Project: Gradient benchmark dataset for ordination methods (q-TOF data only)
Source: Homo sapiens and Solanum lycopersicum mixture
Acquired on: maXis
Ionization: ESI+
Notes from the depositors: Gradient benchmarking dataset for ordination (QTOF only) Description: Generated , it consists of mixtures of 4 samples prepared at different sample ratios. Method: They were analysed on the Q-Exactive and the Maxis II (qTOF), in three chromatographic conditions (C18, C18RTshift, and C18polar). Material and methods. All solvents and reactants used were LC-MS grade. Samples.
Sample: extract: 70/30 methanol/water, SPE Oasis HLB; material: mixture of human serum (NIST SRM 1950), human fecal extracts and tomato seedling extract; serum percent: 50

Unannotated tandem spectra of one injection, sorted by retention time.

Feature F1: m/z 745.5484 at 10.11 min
  375.249;100
  393.260;89
  376.251;22
  394.264;21
  377.255;4
  333.240;4
  125.022;3
  395.265;3
  293.246;2

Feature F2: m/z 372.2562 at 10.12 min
  113.060;100
  109.101;65
  293.244;39
  95.084;39
  121.101;26
  349.202;23
  134.995;16
  116.985;15
  307.184;15
  153.009;13
  125.021;11
  107.084;11
  79.057;11
  96.091;11
  252.235;11
  137.130;10
  157.007;10
  199.028;10
  275.232;10
  219.012;10
  319.187;10
  91.054;10

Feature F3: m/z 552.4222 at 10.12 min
  184.073;100
  104.106;21
  369.335;3
  185.079;3
  258.095;3
  185.054;3
  165.092;3
  349.195;3
  187.029;2
  534.394;2
  171.032;2
  333.150;2
  159.107;2
  147.121;2
  193.018;2
  149.113;2
  197.126;2
  417.234;2
  187.004;2
  429.298;2
  549.365;2

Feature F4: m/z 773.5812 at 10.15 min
  393.259;100
  403.281;59
  394.264;24
  404.283;20
  401.262;5
  395.265;3
  333.241;2
  405.286;2
  402.265;2

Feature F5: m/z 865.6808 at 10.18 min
  485.357;100
  403.277;36
  484.349;34
  486.361;31
  483.345;20
  321.278;13
  404.283;11
  227.104;8
  487.365;7
  228.097;3
  485.238;2
  437.215;2
  457.265;2
  307.159;2
  377.196;2
  403.222;2

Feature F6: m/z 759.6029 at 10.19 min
  184.074;100
  403.281;87
  404.283;21
  379.282;16
  401.265;9
  185.082;6
  376.259;4
  375.248;4
  405.293;4
  378.265;4
  125.000;2
  104.092;2
  205.029;2
  402.262;2
  380.275;2
  380.168;2
  403.199;2
  404.231;1
  640.772;1

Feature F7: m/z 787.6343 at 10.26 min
  405.295;100
  406.298;25
  402.269;19
  401.265;15
  403.274;3
  184.074;3
  407.300;3
  433.288;1

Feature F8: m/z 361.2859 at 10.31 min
  95.049;100
  107.050;27
  105.071;17
  95.086;12
  93.070;12
  135.080;11
  131.086;11
  96.053;11
  91.054;11
  107.085;10
  145.103;10
  121.101;9
  135.118;9
  133.101;9
  205.160;8
  301.249;8
  129.070;8
  119.085;8
  117.070;7
  121.064;7
  147.118;7
  81.034;6

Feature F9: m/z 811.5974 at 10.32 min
  433.293;100
  434.294;27
  401.265;25
  184.072;9
  435.298;4
  402.268;4
  431.312;3
  435.197;2
  437.196;1
  331.261;1
  185.086;1
  403.276;1
  301.246;1
  432.306;1
  249.182;1

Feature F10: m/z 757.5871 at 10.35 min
  401.265;100
  184.073;27
  402.269;23
  379.282;22
  380.282;4
  403.276;4
  341.244;2
  185.078;1
  381.286;1

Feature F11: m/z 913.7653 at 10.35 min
  191.180;100
  411.359;72
  439.355;60
  203.178;33
  249.187;27
  412.358;18
  440.356;16
  192.182;14
  217.192;13
  109.102;12
  393.349;11
  163.150;11
  204.180;11
  205.197;9
  177.166;8
  189.161;8
  235.170;8
  275.204;8
  247.173;7
  207.174;7
  441.367;7
  190.166;6

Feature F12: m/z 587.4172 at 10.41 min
  218.126;100
  375.218;98
  209.120;90
  301.250;41
  333.172;36
  113.060;35
  399.218;34
  417.230;33
  398.256;32
  219.017;32
  357.211;23
  398.765;22
  558.013;20
  334.179;19
  335.162;18
  376.226;17
  333.208;16
  183.034;15
  98.973;14
  121.103;13
  91.054;12
  223.063;12

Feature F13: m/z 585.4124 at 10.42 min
  209.120;100
  375.219;85
  218.126;63
  113.061;40
  398.259;33
  417.233;27
  301.250;27
  399.222;26
  357.210;24
  376.221;20
  333.210;17
  361.203;15
  95.049;13
  219.017;12
  398.755;11
  163.150;10
  358.212;10
  135.118;9
  188.118;9
  333.169;9
  227.131;9
  558.019;9

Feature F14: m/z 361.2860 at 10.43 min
  95.050;100
  107.051;24
  131.087;24
  105.070;17
  91.055;16
  93.070;16
  95.087;15
  135.080;15
  121.065;14
  145.101;14
  119.087;14
  301.251;12
  157.102;11
  109.100;11
  109.067;11
  121.101;10
  96.053;10
  117.070;9
  107.085;9
  205.156;9
  185.132;9
  135.118;8

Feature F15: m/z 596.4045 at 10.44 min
  301.253;100
  333.171;71
  113.060;48
  435.201;40
  373.181;39
  335.167;28
  302.256;26
  334.177;24
  95.050;20
  319.262;20
  187.027;18
  235.063;18
  349.181;17
  183.031;16
  437.200;16
  169.015;16
  209.050;15
  195.034;14
  199.026;14
  135.117;14
  173.012;14
  249.080;14

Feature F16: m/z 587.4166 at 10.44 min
  218.125;100
  209.120;99
  375.219;70
  357.209;24
  398.259;22
  417.232;22
  399.218;19
  398.760;19
  113.060;17
  376.221;15
  219.018;14
  333.208;12
  361.201;11
  188.114;10
  301.256;9
  399.258;9
  197.120;7
  418.233;7
  558.008;7
  158.997;6
  177.008;5
  201.006;5

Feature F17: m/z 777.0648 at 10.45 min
  401.265;100
  402.268;14
  398.257;13
  398.759;7
  218.125;6
  209.120;5
  125.021;2
  399.260;2

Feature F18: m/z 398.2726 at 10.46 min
  113.060;100
  375.221;83
  333.210;36
  357.212;26
  95.050;26
  219.018;25
  177.008;25
  98.976;22
  209.121;20
  361.202;20
  116.987;18
  134.997;16
  147.117;15
  195.018;12
  218.127;12
  135.117;12
  376.228;11
  121.102;11
  188.113;10
  158.998;9
  131.087;9
  107.050;9

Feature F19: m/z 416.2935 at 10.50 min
  136.040;100
  152.034;60
  154.050;29
  218.082;23
  204.066;20
  180.030;17
  109.102;16
  236.093;14
  222.076;14
  95.085;13
  264.122;12
  246.112;12
  151.075;11
  232.098;11
  121.102;11
  250.108;11
  108.046;10
  260.126;9
  133.102;8
  123.115;7
  119.084;7
  274.142;7

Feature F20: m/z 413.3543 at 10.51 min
  136.040;100
  152.035;58
  151.077;28
  154.049;23
  109.104;19
  218.081;18
  232.097;18
  236.093;18
  180.029;17
  204.064;16
  250.105;13
  191.107;13
  108.045;13
  95.087;12
  246.112;12
  135.118;11
  205.123;10
  91.056;10
  302.174;10
  123.119;9
  398.264;9
  208.063;9

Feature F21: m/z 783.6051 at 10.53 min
  401.265;100
  405.296;64
  402.268;29
  184.073;6
  406.300;5
  403.272;5

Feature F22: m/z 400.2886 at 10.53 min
  98.976;100
  343.230;83
  375.218;76
  361.248;72
  333.208;63
  95.084;48
  93.070;46
  113.060;45
  121.101;44
  205.189;37
  363.214;36
  116.989;35
  357.209;35
  147.119;32
  105.067;31
  107.085;31
  133.102;30
  134.998;30
  91.053;29
  175.149;29
  109.102;25
  178.134;25

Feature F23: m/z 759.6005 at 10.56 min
  377.265;100
  405.296;82
  184.073;23
  378.269;23
  406.299;21
  379.270;4
  402.270;3
  401.263;3
  407.301;3
  185.076;2
  345.273;2
  125.022;1

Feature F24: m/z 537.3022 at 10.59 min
  509.288;100
  510.292;66
  437.279;42
  463.256;41
  522.255;38
  449.235;28
  435.259;28
  521.251;27
  236.937;19
  508.243;18
  348.195;17
  523.253;16
  448.231;15
  438.266;13
  420.227;12
  274.955;12
  205.053;11
  511.308;11
  455.147;11
  256.262;11
  465.293;10
  422.235;10

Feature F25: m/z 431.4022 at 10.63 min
  149.097;100
  189.128;35
  150.100;16
  339.221;11
  192.067;7
  175.110;7
  121.103;5
  190.128;4
  210.078;3
  160.089;3
  413.380;3
  203.145;3
  105.070;3
  135.081;3
  192.104;3
  357.223;2
  191.133;2
  163.112;2
  278.257;2
  164.073;2
  136.045;2
  245.054;2

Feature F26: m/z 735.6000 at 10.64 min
  379.280;100
  377.264;32
  380.284;19
  378.270;10
  381.285;5
  244.151;3
  208.996;3
  376.271;3
  376.772;2
  265.253;2
  397.226;2
  379.210;2
  245.137;2
  339.221;1
  223.048;1
  399.224;1
  184.072;1
  323.294;1
  377.763;1
  405.293;1
  413.223;1
  339.291;1

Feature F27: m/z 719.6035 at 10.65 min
  363.286;100
  379.279;26
  364.289;22
  377.265;17
  380.280;7
  378.267;4
  365.291;3
  229.037;3
  361.166;3
  360.277;2
  189.005;2
  223.023;1
  184.071;1
  368.771;1
  183.034;1
  365.152;1
  323.285;1
  199.136;1
  191.026;1
  381.784;1
  208.998;1
  361.276;1

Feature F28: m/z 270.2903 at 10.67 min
  166.984;100
  149.946;42
  175.986;34
  151.943;33
  241.040;31
  118.971;30
  116.984;29
  232.042;29

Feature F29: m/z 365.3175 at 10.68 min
  95.086;100
  121.101;65
  107.087;57
  93.071;55
  135.118;55
  105.070;49
  133.102;43
  91.055;42
  109.101;39
  147.117;29
  119.084;24
  149.133;18
  161.134;17
  81.069;16
  175.150;13
  96.090;12
  123.117;12
  305.281;10
  79.053;9
  163.149;9
  110.104;8
  177.163;8

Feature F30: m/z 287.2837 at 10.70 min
  119.086;100
  161.134;86
  133.101;82
  93.070;77
  147.117;66
  105.070;62
  121.101;57
  95.087;52
  91.055;50
  135.118;40
  107.086;39
  109.103;35
  149.135;34
  175.150;27
  191.178;26
  131.085;23
  163.150;22
  189.164;20
  205.196;18
  148.120;15
  81.069;15
  136.118;15

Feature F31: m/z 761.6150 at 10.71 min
  405.297;100
  379.280;44
  406.300;26
  377.265;17
  184.074;12
  380.284;11
  378.269;5
  407.303;3
  287.272;3
  305.285;2
  381.290;1
  365.305;1
  121.101;1

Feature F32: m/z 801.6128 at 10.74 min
  419.275;100
  405.296;49
  420.278;25
  406.299;11
  417.256;4
  402.271;4
  421.283;4
  401.258;3
  359.251;3
  416.272;2
  184.074;2
  407.300;2
  349.190;1
  441.244;1
  405.226;1
  439.224;1
  329.190;1

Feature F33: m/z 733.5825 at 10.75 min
  377.265;100
  379.279;25
  378.268;22
  380.281;4
  319.259;1

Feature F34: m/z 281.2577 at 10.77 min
  95.086;100
  105.070;86
  119.084;78
  109.101;77
  133.102;77
  147.117;61
  107.087;58
  161.133;45
  91.054;41
  135.117;40
  121.101;37
  93.069;31
  163.151;30
  123.117;28
  245.228;28
  111.081;21
  175.151;20
  97.100;20
  149.134;18
  108.089;17
  97.066;17
  137.097;16

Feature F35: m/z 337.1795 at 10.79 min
  189.007;100
  174.989;76
  170.996;50
  185.012;47
  157.017;37
  176.987;34
  140.986;33
  142.998;33
  191.001;33
  167.000;33
  183.030;31
  130.999;31
  203.020;29
  201.005;27
  199.025;25
  169.016;24
  155.001;21
  225.040;21
  161.010;20
  116.985;19
  172.989;19
  163.007;18

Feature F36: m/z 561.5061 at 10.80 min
  245.227;100
  263.237;72
  147.118;48
  109.102;41
  161.132;39
  133.101;38
  95.087;38
  175.149;37
  135.117;34
  189.164;33
  163.148;31
  121.102;31
  149.133;30
  97.102;29
  246.230;28
  137.133;26
  119.086;25
  179.144;25
  123.118;25
  543.475;22
  165.129;22
  193.159;22

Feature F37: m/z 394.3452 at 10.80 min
  132.102;100
  86.096;91
  133.102;25
  121.102;23
  109.100;19
  93.070;16
  163.149;15
  147.116;15
  95.085;15
  135.116;11
  149.129;9
  161.136;9
  91.056;9
  123.117;9
  105.069;9
  107.084;7
  81.069;7
  175.147;6
  119.082;6
  263.240;6
  348.320;5
  149.026;5

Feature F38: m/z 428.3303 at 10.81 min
  120.081;100
  166.086;30
  121.087;10
  149.060;7
  151.075;7
  103.054;6
  177.093;4
  131.054;4
  149.097;3
  191.111;2
  95.085;2
  107.053;2
  189.100;2
  167.092;2
  149.135;2
  205.129;2
  165.087;2
  136.118;2
  135.120;2
  107.087;2
  177.168;1
  281.088;1

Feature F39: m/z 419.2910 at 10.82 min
  359.251;100
  417.313;28
  416.308;27
  140.896;25
  360.253;24
  161.131;23
  333.168;21
  417.272;21
  165.090;21
  137.047;20
  173.133;17
  109.092;17
  359.199;17
  335.193;16
  157.902;15
  121.106;15
  265.246;15
  326.981;15
  93.069;14
  111.064;14
  123.119;14
  236.097;14

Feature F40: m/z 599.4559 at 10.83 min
  337.205;100
  319.194;18
  338.207;15
  355.217;8
  320.200;4
  221.153;3
  360.218;3
  233.154;2
  338.155;2
  339.211;2
  165.091;2
  356.222;2
  352.242;2
  213.130;2
  157.102;2
  199.150;2
  237.155;2
  183.114;1
  203.146;1
  223.150;1
  255.177;1
  109.103;1

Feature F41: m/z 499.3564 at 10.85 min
  140.071;100
  128.108;95
  205.989;83
  337.106;71
  121.105;65
  497.353;62
  265.052;56
  191.067;52
  145.000;51
  239.080;48
  252.087;48
  273.056;47
  195.034;46
  291.116;44
  351.193;44
  161.121;43
  352.210;42
  188.009;41
  206.990;40
  369.193;40

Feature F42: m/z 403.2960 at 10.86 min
  115.969;100
  217.040;62
  218.081;62
  339.221;61
  204.998;58
  208.999;58
  203.024;55
  245.036;52
  93.072;49
  231.027;46
  97.101;45
  166.986;45
  174.993;44
  213.006;44
  144.980;43
  110.978;42
  155.052;42
  265.038;40
  178.967;38
  199.033;38
  140.985;38
  184.985;38

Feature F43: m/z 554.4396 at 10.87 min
  339.220;100
  357.231;30
  376.276;21
  321.209;20
  223.049;19
  340.226;17
  149.013;16
  339.285;16
  244.151;15
  376.776;14
  395.244;13
  265.253;10
  358.234;9
  167.023;8
  413.254;8
  191.024;7
  247.238;5
  340.289;5
  343.212;5
  135.120;5
  205.036;4
  95.087;4

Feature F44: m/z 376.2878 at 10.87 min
  339.220;100
  357.231;24
  321.208;21
  149.013;18
  131.002;14
  223.050;13
  340.225;12
  167.023;9
  109.103;8
  121.101;7
  135.118;6
  358.229;5
  339.297;4
  322.211;4
  343.217;3
  97.103;3
  191.017;3
  362.244;3
  137.130;3
  224.055;3
  111.119;2
  265.257;2

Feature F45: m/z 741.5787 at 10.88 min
  413.218;100
  265.254;65
  415.216;48
  339.290;44
  388.275;41
  414.223;29
  245.033;27
  247.243;26
  379.283;25
  381.286;24
  355.194;21
  380.285;21
  259.048;20
  388.777;19
  411.219;19
  273.063;17
  340.291;15
  149.133;14
  266.253;14
  416.220;13
  121.102;13
  135.117;12

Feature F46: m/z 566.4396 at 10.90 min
  368.350;100
  184.074;57
  311.294;54
  104.108;33
  564.440;27
  102.094;23
  369.350;19
  339.217;17
  359.221;15
  265.246;13
  123.119;13
  173.118;12
  377.235;12
  394.360;11
  181.020;11
  167.026;11
  180.116;10
  121.101;10
  357.232;9
  97.066;9
  210.129;8
  131.001;8

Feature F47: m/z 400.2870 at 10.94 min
  359.222;100
  377.233;70
  98.977;32
  189.124;27
  107.085;26
  145.098;25
  121.102;21
  133.102;21
  105.070;17
  173.134;16
  81.036;16
  153.008;15
  134.994;15
  95.087;15
  159.116;14
  363.225;14
  177.162;14
  360.229;14
  116.972;14
  135.080;13
  180.114;13
  109.064;13

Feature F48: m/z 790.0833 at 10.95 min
  303.268;100
  437.217;68
  404.284;42
  439.217;37
  405.286;34
  403.279;31
  321.277;31
  438.221;27
  406.287;25
  395.206;25
  409.256;24
  304.271;23
  375.198;22
  349.202;20
  374.202;15
  285.259;14
  335.187;13
  378.203;13
  440.219;13
  397.207;13
  409.288;12
  184.075;11

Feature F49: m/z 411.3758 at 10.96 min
  203.180;100
  175.149;87
  189.164;80
  161.133;79
  133.102;71
  121.101;65
  147.116;63
  109.101;60
  201.165;51
  177.165;48
  135.118;48
  191.181;47
  217.193;46
  107.086;46
  215.179;44
  149.133;42
  119.086;40
  173.134;38
  187.148;36
  105.070;30
  159.119;30
  243.210;29

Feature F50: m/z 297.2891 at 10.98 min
  135.117;100
  107.086;93
  121.102;87
  93.070;57
  95.086;44
  97.065;43
  149.133;42
  163.148;27
  109.102;26
  247.240;24
  111.118;24
  97.102;23
  111.081;17
  177.163;15
  123.119;14
  125.093;14
  265.251;13
  191.178;13
  91.055;10
  153.129;9
  122.105;9
  108.088;9

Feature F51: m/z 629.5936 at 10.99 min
  297.278;100
  247.242;85
  265.252;85
  298.281;21
  149.133;16
  266.256;16
  135.117;14
  248.246;12
  163.149;11
  177.166;8
  191.179;6
  121.102;6
  195.174;6
  153.127;6
  167.145;6
  109.102;6
  181.159;5
  139.112;5
  165.165;4
  137.133;4
  199.171;4
  125.097;4

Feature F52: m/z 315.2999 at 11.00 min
  121.102;100
  135.118;90
  95.085;50
  149.131;50
  247.241;48
  109.102;46
  107.086;46
  111.081;42
  97.066;36
  265.254;32
  125.097;30
  93.071;29
  163.148;28
  97.101;24
  191.179;20
  111.117;17
  177.164;17
  181.157;16
  81.071;14
  123.116;14
  136.121;13
  91.054;13

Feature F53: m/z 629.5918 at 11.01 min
  297.278;100
  265.252;91
  247.242;85
  298.281;22
  266.256;15
  135.117;14
  149.132;14
  248.246;14
  163.149;11
  191.180;10
  121.101;9
  177.164;9
  153.128;6
  139.111;6
  111.118;6
  109.101;5
  181.159;5
  151.149;5
  167.144;5
  195.175;5
  209.190;5
  213.185;5

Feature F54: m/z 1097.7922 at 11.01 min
  437.218;100
  439.214;31
  438.224;23
  349.203;12
  377.194;9
  335.186;8
  339.111;8
  435.208;7
  440.218;6
  351.197;6
  375.194;6
  337.176;5
  283.049;5
  297.064;4
  379.193;4
  378.197;4
  325.092;3
  251.100;3
  417.212;3
  340.111;3
  213.044;3
  269.032;3

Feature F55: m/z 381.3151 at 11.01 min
  121.102;100
  285.257;58
  145.102;52
  133.101;42
  321.281;41
  113.060;40
  159.118;39
  95.086;38
  131.085;37
  109.103;35
  247.241;34
  119.086;32
  107.087;31
  135.117;30
  91.054;29
  303.268;28
  173.133;28
  105.071;24
  147.116;23
  187.147;19
  137.097;19
  123.116;18

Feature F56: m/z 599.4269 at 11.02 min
  321.278;100
  437.217;52
  303.267;45
  375.198;34
  439.213;25
  322.282;23
  187.027;22
  438.222;22
  201.041;19
  395.206;19
  283.047;18
  335.184;15
  195.069;15
  113.060;15
  374.199;14
  269.031;14
  181.053;14
  133.102;14
  199.027;14
  183.034;14
  349.201;14
  223.063;13

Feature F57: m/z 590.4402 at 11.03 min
  210.128;100
  377.236;93
  359.226;89
  219.133;63
  401.236;53
  400.273;44
  321.279;44
  419.247;27
  400.774;23
  360.228;21
  378.237;19
  402.237;16
  335.227;16
  219.017;16
  189.123;14
  363.220;11
  420.253;10
  322.277;10
  116.986;9
  303.267;9
  98.977;9
  198.129;8

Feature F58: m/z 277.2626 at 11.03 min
  95.050;100
  109.066;13
  96.053;11
  91.053;10
  81.069;7
  93.071;7
  135.116;6
  105.070;5
  119.086;4
  147.117;4
  220.060;4
  121.103;4
  219.063;3
  110.068;3
  81.033;3
  107.085;3
  203.086;3
  111.068;2

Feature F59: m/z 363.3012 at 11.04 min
  145.102;100
  121.102;94
  131.086;69
  159.117;59
  285.257;55
  173.133;52
  135.118;47
  119.086;43
  105.070;38
  247.241;38
  133.102;35
  95.085;33
  107.085;32
  109.101;29
  149.132;28
  91.054;27
  117.070;25
  93.069;24
  147.117;22
  303.269;21
  149.095;15
  286.263;15

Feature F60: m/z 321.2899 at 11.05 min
  95.085;100
  105.070;85
  109.102;79
  91.055;63
  121.100;52
  119.085;48
  145.101;48
  133.101;44
  107.086;44
  147.118;43
  113.060;42
  135.115;39
  93.068;34
  149.134;33
  131.084;32
  117.070;28
  95.049;27
  123.118;21
  163.150;20
  173.134;17
  81.036;16
  137.136;15
